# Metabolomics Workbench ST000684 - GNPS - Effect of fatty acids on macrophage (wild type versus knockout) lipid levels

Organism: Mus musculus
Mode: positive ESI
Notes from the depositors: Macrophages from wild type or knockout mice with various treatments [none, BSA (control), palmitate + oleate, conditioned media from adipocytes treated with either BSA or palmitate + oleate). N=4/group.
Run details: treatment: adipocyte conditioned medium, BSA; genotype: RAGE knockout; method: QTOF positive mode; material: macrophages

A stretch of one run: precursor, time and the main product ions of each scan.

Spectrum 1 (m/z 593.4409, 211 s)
89.0607 | 4; 133.0851 | 6; 177.1107 | 4; 199.1221 | 2; 221.1366 | 3; 450.2711 | 2; 458.7870 | 2; 584.9288 | 19; 585.4235 | 4; 593.4380 | 100

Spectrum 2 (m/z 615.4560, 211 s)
89.0594 | 3; 133.0851 | 4; 177.1112 | 3; 221.1375 | 2; 341.3432 | 2; 397.2472 | 2; 606.9431 | 14; 607.4452 | 7; 613.4896 | 1; 615.4520 | 100

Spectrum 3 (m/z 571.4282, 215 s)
89.0597 | 4; 133.0848 | 7; 177.1091 | 4; 221.1365 | 2; 341.3409 | 2; 413.2646 | 5; 428.2592 | 2; 562.9164 | 27; 563.4182 | 4; 571.4281 | 100

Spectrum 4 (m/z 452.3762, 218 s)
59.0633 | 5; 121.1007 | 5; 135.1142 | 4; 239.1467 | 12; 259.2029 | 4; 325.2919 | 4; 343.2965 | 39; 417.3404 | 17; 435.3465 | 100; 452.3776 | 78

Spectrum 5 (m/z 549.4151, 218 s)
89.0581 | 5; 133.0847 | 6; 177.1109 | 3; 317.1066 | 4; 414.7559 | 2; 489.2504 | 14; 532.3901 | 2; 540.9020 | 23; 541.3990 | 7; 549.4153 | 100

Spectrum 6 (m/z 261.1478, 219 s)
98.9742 | 100; 99.9784 | 27; 139.9990 | 44; 141.0043 | 45; 158.9958 | 44; 159.0335 | 31; 160.0024 | 44; 160.0341 | 29; 200.0630 | 33; 244.1464 | 32

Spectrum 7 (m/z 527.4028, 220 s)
89.0613 | 5; 133.0843 | 7; 177.1104 | 6; 221.1354 | 4; 384.2277 | 5; 392.7450 | 3; 492.4036 | 3; 518.8876 | 42; 519.3930 | 7; 527.4031 | 100

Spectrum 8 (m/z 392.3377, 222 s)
71.0873 | 3; 149.0229 | 100; 150.0260 | 50; 167.0332 | 12; 168.0363 | 7; 279.1595 | 4; 280.1624 | 8

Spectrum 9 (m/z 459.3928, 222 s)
59.0627 | 58; 69.0464 | 21; 88.1140 | 7; 301.1374 | 32; 378.3167 | 6; 391.2917 | 5; 399.3249 | 7; 441.3685 | 5; 442.3231 | 9; 459.3883 | 100

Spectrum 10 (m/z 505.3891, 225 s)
89.0602 | 7; 133.0852 | 8; 177.1085 | 7; 309.1989 | 4; 392.2896 | 6; 432.3743 | 8; 488.3751 | 6; 496.8733 | 36; 497.3766 | 9; 505.3842 | 100

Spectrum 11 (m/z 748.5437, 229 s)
184.0722 | 14; 341.0911 | 2; 358.3680 | 1; 413.2696 | 3; 565.5051 | 1; 607.4927 | 1; 688.4360 | 1; 689.4794 | 1; 730.5347 | 17; 748.5473 | 100

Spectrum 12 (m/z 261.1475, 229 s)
59.0651 | 8; 98.9760 | 100; 99.9785 | 37; 140.0010 | 48; 141.0064 | 24; 158.9972 | 16; 159.0239 | 16; 160.0311 | 13; 200.0539 | 14; 244.1617 | 8

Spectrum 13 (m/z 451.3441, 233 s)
59.0624 | 22; 60.0652 | 3; 60.0813 | 3; 149.0270 | 2; 173.0812 | 1; 393.2460 | 2; 401.3241 | 1; 433.3495 | 2; 434.2321 | 2; 451.3466 | 100

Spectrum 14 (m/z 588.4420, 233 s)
88.1127 | 5; 383.3213 | 6; 393.3608 | 4; 425.3270 | 12; 425.3551 | 5; 441.3356 | 7; 553.3769 | 5; 553.4150 | 12; 571.4235 | 9; 588.4426 | 100

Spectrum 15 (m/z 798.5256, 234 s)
149.0224 | 18; 167.0329 | 6; 261.1488 | 3; 279.1573 | 7; 391.2835 | 100; 408.3080 | 5; 780.5211 | 10; 798.5363 | 81

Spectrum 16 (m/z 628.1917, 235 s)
223.0622 | 23; 266.9973 | 25; 281.0525 | 21; 297.0826 | 17; 341.0162 | 23; 355.0683 | 90; 371.0971 | 100; 445.1188 | 23; 453.3593 | 23; 628.1989 | 82

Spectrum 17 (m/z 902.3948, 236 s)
649.2115 | 5; 689.2429 | 5; 767.2893 | 12; 807.3209 | 10; 885.3666 | 100; 886.3677 | 9; 887.3258 | 4; 902.3931 | 12

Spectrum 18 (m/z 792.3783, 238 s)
607.5548 | 4; 657.2752 | 12; 697.3007 | 8; 775.3483 | 100; 792.3803 | 17

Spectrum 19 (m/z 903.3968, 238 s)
650.2148 | 4; 690.2455 | 5; 767.2891 | 6; 768.2916 | 13; 808.3229 | 11; 885.3672 | 27; 886.3688 | 100; 887.3702 | 34; 888.3392 | 8; 903.3953 | 12

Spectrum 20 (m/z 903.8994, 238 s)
768.2933 | 6; 769.2953 | 7; 808.3241 | 5; 809.3268 | 6; 885.3682 | 9; 886.3696 | 56; 887.3717 | 100; 888.3752 | 7

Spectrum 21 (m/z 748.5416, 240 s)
184.0723 | 15; 185.0728 | 1; 563.4733 | 1; 730.5410 | 16; 731.4416 | 1; 748.5441 | 100

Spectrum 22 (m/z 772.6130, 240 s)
184.0726 | 4; 364.2599 | 2; 373.2355 | 1; 409.2613 | 1; 631.5013 | 3; 736.5005 | 2; 754.5154 | 8; 755.5797 | 7; 755.6055 | 4; 772.6108 | 100

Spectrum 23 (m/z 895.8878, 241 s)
651.2344 | 7; 768.3051 | 8; 885.3703 | 68; 886.3724 | 82; 887.3687 | 100; 888.3792 | 56; 888.4119 | 13; 889.3784 | 26; 890.3912 | 13; 895.9012 | 7

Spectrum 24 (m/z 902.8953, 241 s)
689.2433 | 5; 690.2460 | 5; 767.2897 | 12; 768.2931 | 13; 807.3217 | 8; 808.3249 | 11; 885.3674 | 91; 886.3707 | 100; 887.3652 | 20; 902.8985 | 5

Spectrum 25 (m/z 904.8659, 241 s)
769.2976 | 6; 770.3032 | 4; 809.3321 | 4; 810.3297 | 3; 885.3705 | 24; 886.3706 | 11; 887.3765 | 61; 888.3789 | 100; 889.3803 | 3; 904.8764 | 7

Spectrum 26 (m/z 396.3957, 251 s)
59.0619 | 100; 118.0853 | 4; 118.1242 | 7; 295.1838 | 9; 351.3392 | 7; 360.3341 | 4; 378.3601 | 4; 379.2699 | 8; 379.3001 | 8; 396.3934 | 96

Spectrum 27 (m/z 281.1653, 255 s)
122.0327 | 3; 149.0213 | 57; 150.0257 | 82; 151.0277 | 100; 206.0892 | 8; 207.0910 | 19; 281.1663 | 25

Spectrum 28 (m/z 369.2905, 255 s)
59.0637 | 12; 184.0729 | 69; 256.2609 | 41; 257.2653 | 11; 266.9756 | 15; 301.1323 | 13; 324.3237 | 44; 337.3120 | 17; 351.3339 | 11; 369.2936 | 100

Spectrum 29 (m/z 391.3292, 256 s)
71.0870 | 3; 149.0225 | 100; 167.0333 | 13; 279.1588 | 8

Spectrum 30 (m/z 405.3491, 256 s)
71.0871 | 3; 123.1150 | 3; 149.0200 | 16; 261.1464 | 4; 293.1790 | 3; 301.0233 | 3; 303.1318 | 4; 321.2209 | 3; 370.3235 | 3; 405.3460 | 100

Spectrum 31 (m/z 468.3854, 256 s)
89.0585 | 7; 133.0841 | 6; 177.1116 | 9; 283.1751 | 36; 419.3616 | 5; 427.2803 | 19; 427.3734 | 25; 451.3615 | 16; 451.3810 | 8; 468.3897 | 100

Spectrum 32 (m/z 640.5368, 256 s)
59.0602 | 3; 88.1177 | 2; 149.0213 | 4; 250.1780 | 6; 250.1947 | 3; 558.2289 | 3; 587.4829 | 4; 623.3927 | 11; 623.5007 | 22; 640.5327 | 100

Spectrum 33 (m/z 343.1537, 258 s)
59.0584 | 8; 88.1149 | 5; 163.0740 | 18; 238.9498 | 5; 261.1081 | 5; 301.1375 | 17; 302.1454 | 100; 325.2290 | 7; 326.3159 | 8; 327.0768 | 4

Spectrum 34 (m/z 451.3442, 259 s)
59.0619 | 18; 60.0572 | 2; 60.0657 | 5; 60.0827 | 4; 149.0173 | 4; 173.0767 | 2; 301.1206 | 3; 419.3536 | 2; 419.3984 | 2; 451.3507 | 100

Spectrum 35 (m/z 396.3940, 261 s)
59.0626 | 92; 289.2576 | 5; 295.1924 | 6; 338.3452 | 4; 351.3401 | 5; 354.3000 | 8; 379.2704 | 5; 379.3199 | 5; 379.3494 | 13; 396.3940 | 100

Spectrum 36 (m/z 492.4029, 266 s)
60.0837 | 3; 101.1061 | 4; 102.1275 | 100; 149.0211 | 3; 251.0428 | 5; 307.1068 | 9; 363.1745 | 19; 419.2388 | 14; 475.3052 | 31; 492.4037 | 77

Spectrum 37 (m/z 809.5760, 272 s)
184.0743 | 8; 311.2570 | 14; 385.2751 | 10; 668.5128 | 2; 736.5784 | 2; 775.5039 | 2; 791.5505 | 3; 793.4684 | 2; 793.5085 | 8; 809.5746 | 100

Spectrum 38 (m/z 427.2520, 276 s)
164.9842 | 10; 179.0007 | 18; 192.9807 | 2; 247.0619 | 11; 261.0764 | 3; 263.0605 | 1; 329.1409 | 2; 383.1991 | 1; 409.3711 | 1; 427.2512 | 100

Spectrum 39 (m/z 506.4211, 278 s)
88.1121 | 100; 123.1154 | 20; 124.1211 | 12; 367.3356 | 19; 377.1916 | 15; 432.3853 | 25; 433.3828 | 90; 488.4361 | 17; 489.3046 | 13; 489.3284 | 11

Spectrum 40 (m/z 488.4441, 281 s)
327.2434 | 4; 407.3445 | 4; 421.3794 | 7; 439.3759 | 10; 453.3378 | 5; 453.3968 | 6; 470.4518 | 4; 471.3373 | 8; 471.3828 | 4; 488.4512 | 100

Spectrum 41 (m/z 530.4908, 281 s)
59.0634 | 2; 88.1124 | 40; 341.3026 | 2; 375.3305 | 2; 445.3990 | 2; 449.3726 | 2; 495.4081 | 15; 512.4479 | 3; 513.4620 | 2; 530.4859 | 100

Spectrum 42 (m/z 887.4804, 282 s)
385.2740 | 87; 386.2762 | 84; 387.2896 | 100; 388.2935 | 98; 698.5218 | 7; 852.5270 | 18; 870.5336 | 71

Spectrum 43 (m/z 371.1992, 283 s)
59.0631 | 100; 101.0587 | 18; 111.0430 | 13; 129.0520 | 53; 147.0668 | 16; 259.1808 | 15; 259.1935 | 22; 268.9697 | 15; 268.9868 | 14; 354.3395 | 32

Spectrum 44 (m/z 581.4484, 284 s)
59.0635 | 12; 301.1383 | 15; 302.1439 | 17; 303.1465 | 13; 481.3723 | 1; 528.3751 | 2; 546.4751 | 2; 563.5624 | 2; 564.4843 | 4; 581.4543 | 100

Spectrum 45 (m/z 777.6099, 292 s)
184.0716 | 4; 256.2626 | 3; 311.2580 | 1; 312.2831 | 1; 337.2756 | 1; 339.2818 | 1; 359.2558 | 1; 594.5440 | 14; 718.5397 | 14; 777.6085 | 100

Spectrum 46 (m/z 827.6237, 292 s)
184.0720 | 2; 256.2636 | 2; 387.2938 | 1; 644.5604 | 14; 768.5535 | 15; 809.5997 | 1; 827.6284 | 100

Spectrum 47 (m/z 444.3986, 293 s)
59.0640 | 40; 111.0463 | 11; 129.0560 | 16; 185.1177 | 26; 367.3633 | 14; 403.2916 | 12; 409.3532 | 33; 409.3738 | 45; 427.3432 | 11; 427.3747 | 100

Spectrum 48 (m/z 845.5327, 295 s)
184.0720 | 2; 361.2739 | 16; 363.2909 | 16; 385.2748 | 12; 387.2892 | 23; 662.5053 | 6; 786.4906 | 4; 787.5751 | 4; 827.5334 | 7; 845.5380 | 100

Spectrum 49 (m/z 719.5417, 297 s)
184.0719 | 100; 185.0752 | 26; 186.0779 | 12; 301.1395 | 27; 329.1581 | 11; 441.3028 | 82; 604.5416 | 64; 701.5257 | 10; 701.5672 | 9; 702.4969 | 20

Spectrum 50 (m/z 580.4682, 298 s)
59.0628 | 7; 301.1400 | 43; 302.1439 | 47; 545.4285 | 2; 563.4676 | 2; 563.4896 | 3; 580.4669 | 100

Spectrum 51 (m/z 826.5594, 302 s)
184.0734 | 14; 325.2730 | 95; 339.2904 | 5; 387.2869 | 100; 391.2831 | 7; 419.3181 | 7; 549.4867 | 49; 791.5268 | 10; 808.5807 | 28; 809.5386 | 53

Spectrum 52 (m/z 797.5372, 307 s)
184.0734 | 8; 311.2568 | 30; 337.2761 | 3; 339.2889 | 6; 389.3017 | 28; 519.4874 | 10; 679.5037 | 3; 739.4932 | 2; 779.5193 | 5; 797.5470 | 100

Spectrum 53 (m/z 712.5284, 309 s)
184.0722 | 24; 523.4703 | 24; 695.4783 | 2; 712.5258 | 100

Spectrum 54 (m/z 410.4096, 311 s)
59.0634 | 27; 132.1412 | 35; 149.0223 | 50; 150.0248 | 54; 151.0259 | 17; 151.0332 | 15; 393.2767 | 91; 393.3021 | 12; 393.3730 | 22; 410.4081 | 100

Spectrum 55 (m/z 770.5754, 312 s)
184.0725 | 31; 458.2083 | 10; 585.4797 | 9; 585.4980 | 18; 629.5112 | 44; 704.5233 | 8; 710.5340 | 13; 712.5320 | 100; 752.5366 | 13; 753.5699 | 9

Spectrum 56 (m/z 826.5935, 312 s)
184.0716 | 12; 325.2715 | 20; 351.2851 | 3; 385.2700 | 4; 387.2892 | 13; 549.4884 | 24; 641.5145 | 4; 808.5833 | 39; 809.5239 | 16; 826.5874 | 100

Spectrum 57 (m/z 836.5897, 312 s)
184.0730 | 11; 576.5044 | 17; 778.5383 | 100; 818.5967 | 5; 836.5968 | 35

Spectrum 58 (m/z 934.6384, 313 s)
471.2386 | 6; 527.3007 | 10; 581.2343 | 5; 619.2823 | 4; 675.3455 | 6; 693.3636 | 13; 731.4168 | 7; 749.4277 | 20; 805.4821 | 8; 934.6397 | 100

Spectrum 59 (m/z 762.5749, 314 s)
184.0728 | 16; 704.5221 | 100; 762.5750 | 18

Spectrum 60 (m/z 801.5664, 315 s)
184.0726 | 12; 341.3011 | 2; 612.5074 | 7; 618.4534 | 6; 642.5210 | 6; 742.4596 | 5; 743.5511 | 5; 783.5342 | 2; 783.5781 | 2; 801.5581 | 100

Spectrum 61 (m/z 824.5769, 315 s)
184.0726 | 11; 339.2889 | 9; 340.2914 | 8; 387.2891 | 6; 388.2917 | 7; 551.4999 | 4; 706.5299 | 2; 766.5389 | 13; 806.5632 | 18; 824.5715 | 100

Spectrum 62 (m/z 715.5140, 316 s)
184.0723 | 24; 521.4574 | 5; 543.4371 | 15; 667.4257 | 18; 668.4371 | 4; 698.4673 | 4; 704.5200 | 100; 705.5264 | 20; 715.5095 | 15

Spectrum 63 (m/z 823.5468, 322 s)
337.2713 | 5; 339.2891 | 47; 361.2741 | 8; 365.3022 | 14; 387.2885 | 39; 624.5046 | 21; 638.5097 | 4; 736.4321 | 5; 805.5349 | 9; 823.5395 | 100

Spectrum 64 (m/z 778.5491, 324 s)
184.0730 | 15; 311.2577 | 3; 325.2740 | 47; 339.2898 | 48; 353.3063 | 3; 589.5189 | 3; 725.5120 | 2; 743.5231 | 6; 761.5297 | 25; 778.5417 | 100

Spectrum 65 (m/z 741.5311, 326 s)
184.0725 | 20; 313.2732 | 4; 314.2755 | 4; 547.4659 | 4; 569.4533 | 13; 693.4468 | 14; 730.5371 | 100; 731.5385 | 26; 741.5325 | 23

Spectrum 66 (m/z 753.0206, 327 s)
146.9812 | 14; 184.0740 | 3; 547.4741 | 11; 548.4736 | 19; 569.4503 | 37; 570.4561 | 74; 693.4435 | 41; 694.4479 | 100; 730.5246 | 5; 753.0182 | 7

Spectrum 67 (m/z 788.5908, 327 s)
184.0730 | 14; 599.5037 | 12; 730.5372 | 100; 788.5887 | 19

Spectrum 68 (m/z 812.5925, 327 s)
184.0719 | 15; 625.5186 | 5; 626.5225 | 10; 627.5262 | 51; 754.5391 | 100

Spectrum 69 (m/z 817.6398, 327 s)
184.0730 | 8; 339.2890 | 27; 340.2935 | 25; 363.2895 | 23; 364.2925 | 23; 730.5396 | 100; 782.5444 | 5; 800.5524 | 20

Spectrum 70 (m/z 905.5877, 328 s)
340.2958 | 6; 625.5208 | 12; 626.5189 | 48; 627.5311 | 45; 628.5284 | 100; 730.5399 | 4; 804.5489 | 14; 805.5587 | 5; 888.5535 | 29; 905.5959 | 26

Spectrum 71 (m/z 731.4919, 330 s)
124.9999 | 6; 184.0727 | 100; 185.0758 | 39; 729.2059 | 9

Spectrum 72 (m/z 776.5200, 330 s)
184.0734 | 7; 355.0738 | 2; 371.1020 | 3; 429.0910 | 1; 593.4493 | 15; 717.4503 | 11; 718.5376 | 23; 730.5422 | 3; 731.5430 | 3; 776.5249 | 100

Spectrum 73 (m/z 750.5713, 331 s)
184.0723 | 17; 313.2747 | 5; 314.2752 | 5; 339.2944 | 3; 340.2954 | 5; 565.5061 | 22; 692.5208 | 100

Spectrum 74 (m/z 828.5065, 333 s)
184.0730 | 25; 353.3040 | 100; 361.2701 | 61; 574.2838 | 10; 645.4797 | 14; 768.4894 | 13; 769.4553 | 10; 793.5432 | 11; 810.5887 | 16; 811.5518 | 47

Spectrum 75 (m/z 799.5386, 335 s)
313.2747 | 7; 339.2896 | 12; 363.2914 | 9; 389.3045 | 4; 476.3189 | 4; 526.3286 | 5; 600.5078 | 14; 614.5211 | 12; 627.5326 | 5; 799.5303 | 100

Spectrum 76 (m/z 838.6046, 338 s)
184.0726 | 12; 653.5406 | 4; 780.5532 | 100; 838.6039 | 23

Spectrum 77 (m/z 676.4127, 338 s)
119.0842 | 17; 267.1409 | 4; 282.2771 | 6; 345.1834 | 21; 423.2354 | 32; 535.4712 | 46; 541.3117 | 13; 581.3383 | 3; 659.3958 | 4; 676.4111 | 100

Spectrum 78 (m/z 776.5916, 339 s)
184.0729 | 15; 339.2894 | 11; 340.2926 | 12; 718.5386 | 100; 776.5881 | 22

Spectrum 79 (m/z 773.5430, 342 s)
184.0714 | 21; 588.4874 | 9; 588.5336 | 8; 589.5336 | 9; 601.5079 | 10; 715.5493 | 12; 718.5255 | 10; 719.5596 | 14; 766.5613 | 5; 773.5480 | 100

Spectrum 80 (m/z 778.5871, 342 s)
184.0730 | 33; 185.0757 | 6; 589.5198 | 100; 595.4698 | 23; 719.4532 | 20; 719.4974 | 5; 719.5508 | 6; 720.5377 | 93; 761.5175 | 5; 761.5456 | 6

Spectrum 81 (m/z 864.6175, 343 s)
184.0732 | 14; 806.5721 | 100

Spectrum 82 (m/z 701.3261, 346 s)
121.1020 | 8; 184.0734 | 100; 560.4534 | 25; 560.4827 | 53; 568.1749 | 25; 698.4498 | 27

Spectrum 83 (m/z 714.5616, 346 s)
184.0726 | 16; 542.4907 | 4; 573.4874 | 100; 666.4819 | 8; 703.5707 | 21; 704.5728 | 4; 706.5372 | 5

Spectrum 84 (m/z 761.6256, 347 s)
184.0727 | 25; 576.5084 | 18; 577.5192 | 20; 703.5755 | 100; 761.6199 | 17

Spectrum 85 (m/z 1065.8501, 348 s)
184.0738 | 15; 666.4779 | 13; 667.5266 | 3; 703.5721 | 100; 704.5715 | 10; 704.5988 | 8; 706.5447 | 5; 725.5572 | 57; 726.5708 | 7; 1065.8391 | 14

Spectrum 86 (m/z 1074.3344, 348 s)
703.5838 | 18; 704.5739 | 4; 706.5421 | 19; 707.5266 | 5; 722.5615 | 4; 725.5603 | 6; 729.5032 | 4; 730.5448 | 5; 1057.6567 | 4; 1074.3289 | 100

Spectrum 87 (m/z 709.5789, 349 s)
184.0727 | 100; 185.0757 | 47; 186.0771 | 39; 187.0794 | 6; 707.2870 | 4

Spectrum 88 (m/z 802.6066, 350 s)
184.0721 | 18; 339.2880 | 5; 340.2927 | 4; 365.3033 | 5; 366.3124 | 4; 613.5165 | 22; 617.5338 | 3; 744.5518 | 100

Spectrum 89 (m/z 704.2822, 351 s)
124.9991 | 3; 184.0723 | 100; 185.0755 | 31; 686.5659 | 9; 702.3282 | 4

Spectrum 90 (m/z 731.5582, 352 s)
184.0728 | 100; 185.0756 | 12

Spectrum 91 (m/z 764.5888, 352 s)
184.0725 | 23; 577.5186 | 15; 578.5237 | 22; 579.5258 | 100; 623.5038 | 90; 706.5397 | 44

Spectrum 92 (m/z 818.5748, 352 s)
184.0726 | 14; 337.2727 | 1; 339.2884 | 19; 365.3040 | 19; 367.3200 | 1; 629.5441 | 2; 765.5403 | 1; 783.5573 | 2; 801.5664 | 7; 818.5711 | 100

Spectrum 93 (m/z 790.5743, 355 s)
184.0725 | 16; 369.3518 | 4; 732.5538 | 100

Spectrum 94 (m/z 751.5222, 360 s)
390.2802 | 2; 391.2784 | 2; 476.3152 | 10; 478.3302 | 10; 549.4879 | 4; 565.5109 | 4; 566.5232 | 27; 579.5271 | 2; 624.4086 | 3; 751.5298 | 100

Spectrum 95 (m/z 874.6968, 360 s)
184.0721 | 15; 732.5505 | 100; 733.5525 | 3; 787.4634 | 4; 814.5491 | 9; 816.5883 | 23; 830.5613 | 5; 874.6985 | 53

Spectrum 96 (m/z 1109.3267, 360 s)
184.0731 | 7; 571.4727 | 4; 695.4691 | 8; 732.5521 | 69; 733.5546 | 17; 754.5336 | 100; 755.5407 | 20; 1109.3153 | 25

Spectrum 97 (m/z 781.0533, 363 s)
146.9807 | 11; 184.0723 | 13; 575.5027 | 8; 576.5065 | 18; 597.4818 | 28; 598.4852 | 65; 721.4764 | 28; 722.4779 | 100; 754.5330 | 5; 758.5620 | 5

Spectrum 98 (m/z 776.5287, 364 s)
184.0707 | 3; 577.5219 | 16; 591.5333 | 100; 604.5368 | 4; 635.5021 | 15; 718.5932 | 10

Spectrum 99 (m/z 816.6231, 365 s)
184.0730 | 16; 341.3053 | 3; 627.5345 | 47; 758.5698 | 100; 799.5511 | 5

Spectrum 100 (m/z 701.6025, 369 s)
264.2680 | 28; 265.2719 | 24; 503.5014 | 15; 505.5173 | 3; 520.5085 | 10; 521.5122 | 50; 539.5219 | 7; 683.5651 | 100
